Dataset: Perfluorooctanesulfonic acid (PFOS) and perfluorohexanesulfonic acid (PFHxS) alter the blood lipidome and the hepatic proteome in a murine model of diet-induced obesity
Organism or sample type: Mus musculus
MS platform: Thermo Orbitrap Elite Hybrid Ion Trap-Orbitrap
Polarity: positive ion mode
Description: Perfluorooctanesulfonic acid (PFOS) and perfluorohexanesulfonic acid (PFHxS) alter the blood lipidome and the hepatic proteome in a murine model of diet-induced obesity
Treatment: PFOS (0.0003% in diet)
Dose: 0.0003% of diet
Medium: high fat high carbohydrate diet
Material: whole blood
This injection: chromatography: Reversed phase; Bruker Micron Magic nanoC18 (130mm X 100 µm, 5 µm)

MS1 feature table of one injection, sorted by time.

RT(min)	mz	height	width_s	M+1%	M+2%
27.23	562.970	9.2e2	7	-	-
27.23	762.414	9.0e2	51	-	-
27.26	561.967	5.4e3	33	80	-
27.26	829.481	2.5e3	34	57	-
27.26	702.750	2.4e3	30	99	-
27.26	710.077	2.2e3	41	91	-
27.26	683.035	2.2e3	69	-	-
27.26	831.456	1.7e3	26	-	-
27.26	708.760	1.6e3	32	-	-
27.26	644.349	1.4e3	38	-	-
27.26	723.436	1.3e3	47	-	-
27.26	706.054	1.2e3	18	-	-
27.26	712.399	1.2e3	18	-	-
27.26	652.011	1.1e3	28	-	-
27.26	574.008	1.1e3	37	-	-
27.28	809.474	8.0e3	33	77	-
27.28	697.074	5.7e3	37	92	-
27.28	558.664	5.2e3	34	64	-
27.28	551.336	4.4e3	33	99	-
27.28	699.061	3.6e3	35	-	-
27.28	699.395	2.1e3	26	-	-
27.28	559.961	1.8e3	38	112	-
27.28	696.071	1.6e3	33	-	-
27.28	691.714	1.5e3	19	-	-
27.28	638.989	9.8e2	21	-	-
27.28	703.754	8.9e2	16	-	-
27.31	539.985	1.6e4	36	83	-
27.31	545.661	1.0e4	36	73	-
27.31	552.988	6.1e3	36	79	-
27.31	547.313	5.7e3	36	79	-
27.31	817.987	4.5e3	33	73	-
27.31	560.316	4.3e3	33	67	-
27.31	826.501	2.9e3	32	56	-
27.31	554.975	2.5e3	38	-	-
27.31	557.012	2.1e3	33	-	-
27.31	566.681	1.7e3	31	-	-
27.31	820.967	1.4e3	32	-	-
27.31	552.634	1.3e3	9	-	-
27.31	651.866	1.2e3	101	-	-
27.31	698.044	9.9e2	12	-	-
